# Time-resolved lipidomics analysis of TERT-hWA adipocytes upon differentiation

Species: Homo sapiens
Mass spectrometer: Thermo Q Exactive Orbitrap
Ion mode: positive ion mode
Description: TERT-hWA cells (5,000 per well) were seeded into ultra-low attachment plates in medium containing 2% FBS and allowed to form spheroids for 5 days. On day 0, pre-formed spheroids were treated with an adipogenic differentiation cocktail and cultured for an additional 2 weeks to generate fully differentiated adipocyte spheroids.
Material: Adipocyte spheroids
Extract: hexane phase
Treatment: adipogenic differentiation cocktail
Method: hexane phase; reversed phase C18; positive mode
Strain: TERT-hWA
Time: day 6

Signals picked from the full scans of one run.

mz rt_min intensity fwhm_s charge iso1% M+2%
373.070 9.90 3.1e4 178 - - -
699.797 9.90 3.0e4 105 - - -
302.233 9.90 2.7e4 43 - - -
442.426 9.90 2.6e4 11 - - -
362.759 9.90 2.3e4 13 - - -
580.495 9.94 9.3e4 13 - - -
360.363 9.94 7.0e4 21 - - -
460.473 9.94 6.1e4 19 - - -
563.487 9.94 6.0e4 32 - - -
838.839 9.94 4.3e4 205 - - -
692.481 9.99 1.0e5 16 1 56 -
647.424 9.99 8.9e4 22 1 44 -
615.429 9.99 6.9e4 11 - - -
664.450 9.99 6.8e4 13 - - -
331.203 9.99 5.9e4 315 - - -
314.196 9.99 5.3e4 336 - - -
281.165 9.99 3.1e4 116 - - -
278.269 9.99 2.9e4 37 - - -
283.190 9.99 2.5e4 40 - - -
998.290 10.03 2.1e5 11 1 87 75
263.082 10.03 4.0e4 78 - - -
319.225 10.03 3.8e4 70 - - -
256.851 10.03 3.3e4 27 - - -
260.194 10.03 3.2e4 37 - - -
482.288 10.03 3.1e4 54 - - -
443.335 10.03 2.9e4 43 - - -
303.290 10.03 2.9e4 40 - - -
284.994 10.03 2.8e4 35 - - -
283.176 10.03 2.6e4 19 - - -
641.838 10.08 6.1e4 205 - - -
708.579 10.08 5.7e4 21 1 58 -
631.809 10.08 3.5e4 263 - - -
257.100 10.08 2.9e4 165 - - -
964.787 10.08 2.7e4 37 - - -
519.439 10.12 6.2e4 40 1 45 -
569.400 10.12 6.0e4 24 - - -
713.534 10.12 5.3e4 21 - - -
251.128 10.12 3.9e4 269 - - -
479.394 10.12 3.1e4 37 - - -
531.487 10.17 2.2e5 16 1 34 -
836.583 10.17 1.7e5 16 1 53 20
377.327 10.17 3.1e4 51 - - -
385.235 10.17 3.0e4 124 - - -
554.563 10.21 2.2e5 16 1 41 -
328.012 10.21 6.5e4 317 - - -
350.988 10.21 4.1e4 162 - - -
295.227 10.21 3.6e4 253 - - -
312.230 10.21 3.0e4 48 - - -
383.205 10.26 2.4e5 248 - - -
672.500 10.26 1.1e5 11 - - -
309.204 10.26 5.9e4 253 - - -
293.173 10.26 3.5e4 170 - - -
497.831 10.26 3.3e4 67 - - -
311.147 10.26 3.0e4 70 - - -
651.867 10.30 4.6e4 205 - - -
896.798 10.30 4.3e4 175 - - -
542.515 10.30 4.0e4 32 - - -
283.151 10.30 3.2e4 162 - - -
421.889 10.30 3.0e4 164 - - -
337.253 10.34 1.8e5 11 1 33 -
392.307 10.34 1.4e5 11 - - -
714.583 10.34 1.2e5 11 - - -
635.445 10.34 1.0e5 13 1 51 -
686.552 10.34 1.0e5 13 - - -
700.567 10.34 9.5e4 13 - - -
589.389 10.34 9.0e4 11 - - -
736.609 10.34 7.0e4 24 - - -
644.498 10.34 6.4e4 40 - - -
514.484 10.34 5.1e4 35 - - -
428.199 10.34 4.6e4 315 - - -
332.207 10.34 4.5e4 387 - - -
318.191 10.34 4.0e4 191 - - -
310.913 10.34 3.7e4 277 - - -
335.221 10.34 3.6e4 178 - - -
742.763 10.34 3.3e4 162 - - -
322.295 10.34 2.8e4 32 - - -
490.426 10.39 1.8e5 16 1 45 -
518.458 10.39 1.1e5 16 1 36 -
546.487 10.39 7.9e4 11 - - -
300.217 10.39 5.8e4 390 - - -
818.782 10.39 4.9e4 229 - - -
370.129 10.39 4.1e4 242 - - -
562.541 10.39 3.9e4 16 - - -
468.890 10.39 3.5e4 59 - - -
520.474 10.43 1.2e5 13 - - -
813.507 10.43 7.6e4 27 - - -
773.514 10.43 7.4e4 11 - - -
528.499 10.43 6.2e4 51 - - -
834.220 10.43 6.1e4 11 - - -
380.280 10.43 4.0e4 274 - - -
548.505 10.43 3.8e4 51 - - -
285.131 10.43 3.1e4 56 - - -
519.361 10.43 2.9e4 19 - - -
313.236 10.43 2.9e4 21 - - -
562.484 10.48 1.5e5 13 - - -
590.515 10.48 9.1e4 11 - - -
567.439 10.48 7.0e4 11 - - -
384.208 10.48 5.1e4 256 - - -
560.423 10.48 4.3e4 67 - - -
472.437 10.48 4.2e4 48 - - -
422.385 10.48 3.3e4 27 - - -
366.264 10.48 3.3e4 45 - - -
286.274 10.48 3.1e4 280 - - -
556.494 10.52 1.4e5 21 - - -
311.257 10.52 8.9e4 21 - - -
286.907 10.52 6.3e4 371 - - -
585.449 10.57 1.9e5 13 1 49 -
604.382 10.57 1.7e5 16 - - -
578.374 10.57 1.4e5 21 - - -
748.456 10.57 1.2e5 16 - - -
547.472 10.57 6.2e4 21 - - -
708.594 10.61 1.4e5 19 - - -
877.570 10.61 6.0e4 19 - - -
346.010 10.61 4.0e4 193 - - -
743.392 10.66 2.5e5 13 1 47 -
889.396 10.66 1.7e5 13 - - -
777.568 10.66 1.3e5 16 - - -
796.563 10.66 1.3e5 22 1 81 -
796.527 10.66 1.2e5 13 - - -
974.808 10.66 1.0e5 22 - - -
572.488 10.66 1.0e5 19 - - -
706.494 10.66 9.3e4 11 - - -
707.492 10.66 8.4e4 19 - - -
777.813 10.66 5.7e4 115 - - -
274.171 10.66 4.8e4 193 - - -
784.526 10.70 1.9e5 16 1 57 -
721.508 10.70 1.8e5 19 - - -
663.546 10.70 1.6e5 13 - - -
957.383 10.70 1.4e5 13 - - -
793.539 10.70 1.0e5 11 - - -
749.539 10.70 8.3e4 22 - - -
670.410 10.70 8.2e4 19 - - -
462.147 10.70 8.0e4 35 - - -
571.461 10.70 7.8e4 145 - - -
753.609 10.70 6.3e4 24 - - -
393.288 10.70 5.9e4 72 - - -
377.326 10.70 5.4e4 65 - - -
476.906 10.70 4.7e4 171 - - -
557.446 10.70 4.6e4 240 - - -
819.530 10.74 2.4e5 22 1 48 -
1075.712 10.74 2.1e5 24 1 76 42
964.785 10.74 5.9e4 91 - - -
304.300 10.74 5.1e4 400 - - -
299.258 10.74 4.9e4 14 - - -
358.854 10.79 8.1e4 284 - - -
963.588 10.79 6.2e4 11 - - -
388.255 10.79 6.0e4 420 - - -
670.150 10.79 5.4e4 11 - - -
443.335 10.79 5.1e4 19 - - -
322.295 10.79 3.7e4 16 - - -
849.602 10.84 1.1e5 14 1 66 -
628.500 10.84 6.7e4 105 - - -
494.831 10.84 5.3e4 105 - - -
489.395 10.84 5.0e4 11 - - -
626.216 10.84 4.5e4 86 - - -
615.489 10.84 4.3e4 57 - - -
381.341 10.84 3.1e4 24 - - -
303.290 10.88 3.1e4 40 - - -
566.479 10.92 1.1e5 11 - - -
808.551 10.92 9.6e4 13 - - -
613.481 10.92 6.9e4 24 - - -
571.436 10.92 5.9e4 19 - - -
536.804 10.92 5.3e4 123 - - -
668.620 10.92 4.5e4 24 - - -
371.101 10.92 4.3e4 115 - - -
285.243 10.92 3.9e4 35 - - -
316.212 10.92 3.5e4 83 - - -
702.537 10.92 3.2e4 115 - - -
468.891 10.92 3.0e4 49 - - -
533.456 10.97 7.1e4 22 - - -
304.895 10.97 3.8e4 81 - - -
422.385 10.97 3.3e4 49 - - -
319.284 10.97 2.8e4 27 - - -
294.264 10.97 2.7e4 24 - - -
1073.310 11.02 1.5e5 11 1 88 -
1072.309 11.02 1.4e5 11 - - -
507.860 11.02 2.7e4 30 - - -
550.218 11.06 2.5e5 14 1 45 25
518.515 11.06 7.1e4 19 - - -
578.480 11.06 4.5e4 11 - - -
280.176 11.06 3.6e4 59 - - -
253.142 11.06 3.3e4 54 - - -
532.440 11.10 2.5e5 13 - - -
560.472 11.10 1.4e5 13 - - -
553.370 11.10 7.5e4 13 - - -
576.557 11.10 4.4e4 16 - - -
541.451 11.10 3.7e4 78 - - -
591.403 11.10 3.2e4 38 - - -
268.199 11.10 2.5e4 24 - - -
567.439 11.15 1.1e5 13 - - -
562.484 11.15 9.7e4 13 - - -
590.516 11.15 7.3e4 22 - - -
409.272 11.15 3.6e4 56 - - -
402.358 11.15 3.5e4 43 - - -
900.578 11.20 7.8e4 11 - - -
271.033 11.20 7.5e4 118 - - -
513.371 11.20 5.9e4 51 - - -
350.987 11.20 4.8e4 118 - - -
371.885 11.20 3.3e4 30 - - -
283.973 11.20 3.0e4 32 - - -
